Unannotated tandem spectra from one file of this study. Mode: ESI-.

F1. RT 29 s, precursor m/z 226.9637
+ (below 4%): 226.9640
++ (4-15%): 159.9771,160.9732
++++ (above 50% of base peak): 158.9762

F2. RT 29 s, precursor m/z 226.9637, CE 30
++ (4-15%): 102.9860,114.9863
++++ (above 50% of base peak): 130.9808,158.9757

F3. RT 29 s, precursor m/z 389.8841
+ (below 4%): 231.9064,232.9034
++ (4-15%): 277.9012
+++ (15-50%): 230.9064,387.9387,389.8843
++++ (above 50% of base peak): 275.9041,386.9380

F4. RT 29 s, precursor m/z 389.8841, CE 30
+++ (15-50%): 275.9028
++++ (above 50% of base peak): 72.7198,96.8605

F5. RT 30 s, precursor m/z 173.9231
++ (4-15%): 171.9283
++++ (above 50% of base peak): 173.9231

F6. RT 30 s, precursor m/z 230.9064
++ (4-15%): 227.9651,228.9608
+++ (15-50%): 230.9064
++++ (above 50% of base peak): 226.9640

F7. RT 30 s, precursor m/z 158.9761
++++ (above 50% of base peak): 158.9762

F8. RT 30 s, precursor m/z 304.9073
+ (below 4%): 230.9064,275.9550,304.9073
++ (4-15%): 173.9231,226.9640,244.9612
+++ (15-50%): 273.9588,274.9556
++++ (above 50% of base peak): 272.9582

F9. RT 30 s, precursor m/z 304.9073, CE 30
++++ (above 50% of base peak): 130.9813,158.9754

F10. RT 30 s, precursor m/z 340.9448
+ (below 4%): 303.9109,307.9084
++ (4-15%): 231.9064,232.9034,277.9012,305.9087,306.9072,308.9033
+++ (15-50%): 230.9064,304.9073,340.9448
++++ (above 50% of base peak): 275.9041

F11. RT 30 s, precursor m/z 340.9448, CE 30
++++ (above 50% of base peak): 158.9750,272.9563

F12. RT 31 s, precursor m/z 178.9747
++++ (above 50% of base peak): 178.9748

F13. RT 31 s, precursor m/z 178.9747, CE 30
+++ (15-50%): 90.9955,178.9750
++++ (above 50% of base peak): 134.9851

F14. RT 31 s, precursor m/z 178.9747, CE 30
++ (4-15%): 96.8596
+++ (15-50%): 90.9956,178.9749
++++ (above 50% of base peak): 134.9851

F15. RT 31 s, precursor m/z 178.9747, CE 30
++ (4-15%): 96.8623
+++ (15-50%): 90.9955,178.9745
++++ (above 50% of base peak): 134.9852

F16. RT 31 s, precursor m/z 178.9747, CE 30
++ (4-15%): 96.8593
+++ (15-50%): 90.9954,178.9741
++++ (above 50% of base peak): 134.9850

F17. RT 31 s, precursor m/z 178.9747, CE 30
+++ (15-50%): 90.9954,178.9749
++++ (above 50% of base peak): 134.9849

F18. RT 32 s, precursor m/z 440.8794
++++ (above 50% of base peak): 440.8798

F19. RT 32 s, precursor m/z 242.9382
++++ (above 50% of base peak): 242.9382

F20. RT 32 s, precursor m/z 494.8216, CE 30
++++ (above 50% of base peak): 158.9760

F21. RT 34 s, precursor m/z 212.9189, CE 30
++++ (above 50% of base peak): 128.9564

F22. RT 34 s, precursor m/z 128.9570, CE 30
++++ (above 50% of base peak): 72.5536,96.8602

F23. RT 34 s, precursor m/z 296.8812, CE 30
++ (4-15%): 72.5748
+++ (15-50%): 96.8628
++++ (above 50% of base peak): 128.9563

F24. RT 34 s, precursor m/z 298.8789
++ (4-15%): 130.9543,212.9189,298.8789
+++ (15-50%): 296.8812
++++ (above 50% of base peak): 128.9570

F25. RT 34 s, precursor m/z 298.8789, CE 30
++++ (above 50% of base peak): 130.9554

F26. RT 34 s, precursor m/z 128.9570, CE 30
++++ (above 50% of base peak): 96.8608,99.9234

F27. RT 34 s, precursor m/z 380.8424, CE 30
+++ (15-50%): 72.2839
++++ (above 50% of base peak): 96.8616,128.9569

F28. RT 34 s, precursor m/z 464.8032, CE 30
++ (4-15%): 96.8609
++++ (above 50% of base peak): 128.9562

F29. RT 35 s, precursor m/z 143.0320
++++ (above 50% of base peak): 143.0323

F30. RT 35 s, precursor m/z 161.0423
+ (below 4%): 147.0463
++ (4-15%): 149.0426
+++ (15-50%): 143.0323,145.0590,161.0425
++++ (above 50% of base peak): 146.0430
